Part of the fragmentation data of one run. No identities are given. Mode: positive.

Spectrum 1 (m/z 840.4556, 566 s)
mz,intensity
653.5949,7
600.5209,7
599.4997,22
392.3142,5
376.2666,5
322.0185,5
267.9995,5
203.1787,11
185.0779,7
184.0731,100
147.0853,5
87.0984,7

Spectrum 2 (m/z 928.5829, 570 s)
mz,intensity
844.5353,7
758.5683,8
628.5351,22
627.5325,35
626.5217,18
626.4746,6
625.5168,37
606.3236,6
602.4383,6
591.2853,11
590.2781,18
589.6836,6
550.2661,7
457.0885,7
450.1544,6
394.1786,6
342.3116,7
341.3004,14
339.2944,12
326.0580,6
324.0321,11
305.9800,18
304.0854,15
295.9696,7
285.9938,7
285.0031,12
283.9980,100
268.0004,33
266.9907,12
260.2115,6
220.0358,12
184.0739,63
152.0704,10
134.0622,6
104.1048,9
96.0421,6

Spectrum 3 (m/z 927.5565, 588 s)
mz,intensity
895.5561,6
892.5001,9
844.5505,8
760.5825,13
657.3557,8
629.5471,7
628.5533,21
627.5383,100
627.4832,10
626.5336,12
625.5237,18
622.4897,8
621.4882,7
606.2726,6
593.2669,6
591.2883,10
590.2918,18
341.3097,23
326.0586,7
305.9818,23
304.0804,10
286.0691,7
285.0014,7
283.9951,59
269.0032,9
268.0701,10
268.0059,20
266.0110,8
250.0458,6
240.1028,6
220.0329,9
206.0979,11
203.1787,9
191.1016,6
188.0909,18
184.0717,40

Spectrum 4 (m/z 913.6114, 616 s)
mz,intensity
911.5053,6
910.5408,5
895.5876,4
782.5638,5
722.4714,5
657.3942,4
641.3755,4
633.6308,4
632.6194,4
630.6125,7
627.5306,6
625.5146,5
612.6018,4
593.2911,4
542.8579,4
506.3658,4
411.3036,4
341.2899,5
310.0172,9
307.9785,4
306.9753,8
305.9816,28
285.9969,4
284.9979,11
283.9963,100
283.0239,10
282.9982,6
282.0062,11
269.0047,4
267.9999,15
266.9890,19
192.9409,5
187.9894,4
184.0708,22
123.0545,6
86.0964,5

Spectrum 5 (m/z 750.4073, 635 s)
mz,intensity
713.3818,5
712.3702,9
711.3798,45
710.3840,44
710.2675,3
709.3772,100
264.2726,4

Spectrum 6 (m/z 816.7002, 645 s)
mz,intensity
814.6738,11
814.5392,4
415.0543,4
357.0766,4
356.0732,13
355.0711,11
299.0597,9
239.0974,5
186.0795,5
185.0723,11
184.0738,100
149.0485,4

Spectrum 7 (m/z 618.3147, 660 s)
mz,intensity
602.5795,13
595.2950,13
577.2733,22
523.2283,42
522.2295,47
521.2234,100
245.0878,14
130.1508,19
129.9420,13

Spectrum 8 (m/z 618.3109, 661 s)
mz,intensity
558.0214,16
539.9993,49
522.2284,35
521.2237,37
475.9903,20
457.9850,15
455.9780,17
415.9771,13
393.9687,25
373.9766,14
351.9831,15
335.0702,51
333.0708,100
331.9620,15
317.0515,15
315.0556,28
306.2780,13
264.3057,13

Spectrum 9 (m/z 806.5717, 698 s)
mz,intensity
620.3753,4
185.0731,18
184.0723,100
147.9877,4
146.9850,4

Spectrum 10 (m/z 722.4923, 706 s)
mz,intensity
686.4367,12
685.4291,100
665.4504,6
664.4706,12
664.3764,4
663.4479,44
663.3747,4
609.4113,4
608.4041,13
607.3849,44
552.3239,14
551.3311,51
496.2674,9
495.2637,11
464.3560,5
440.2113,5
439.2065,4
439.0574,4
363.1711,6
243.0623,5
188.0271,5
149.9588,5

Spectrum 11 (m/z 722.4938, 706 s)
mz,intensity
687.4244,4
686.4371,9
685.9829,4
685.4390,100
685.3502,9
664.4554,10
663.4654,38
663.3194,5
609.4046,8
608.4021,19
608.3682,9
607.3903,63
607.3103,5
553.3464,7
552.3226,12
551.3286,63
496.2734,18
496.2090,7
495.2658,24
439.2088,12
419.2332,4
164.9176,4

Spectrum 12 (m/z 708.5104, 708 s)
mz,intensity
665.4590,7
664.4572,35
663.4536,59
609.3956,7
608.3967,38
607.3909,94
553.3370,9
552.3313,31
551.3273,100
496.2712,19
495.2656,77
439.2029,8

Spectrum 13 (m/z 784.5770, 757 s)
mz,intensity
782.5662,4
780.5701,4
641.5018,9
616.4975,4
615.4832,21
601.5206,4
599.5059,7
590.4802,4
577.5303,5
576.5130,4
337.1735,3
265.2582,3
187.9993,4
185.0810,4
184.0727,100
165.1040,3
147.9879,3
146.9827,29
124.9983,4
124.0822,6
123.0909,3
86.0941,4
80.9475,3

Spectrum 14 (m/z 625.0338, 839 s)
mz,intensity
623.0311,24
622.0283,100
558.0190,5
541.0051,3
540.0070,14
477.9894,6
455.9856,3
393.9707,4

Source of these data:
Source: Mus musculus
MS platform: maXis
Health: healthy
Background: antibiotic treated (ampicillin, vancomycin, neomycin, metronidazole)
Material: liver
Extract: methanol-water (7:3)
Treatment: vehicle gavage
Method: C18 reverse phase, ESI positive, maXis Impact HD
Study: Antibiotic Mice All Tissue
MassIVE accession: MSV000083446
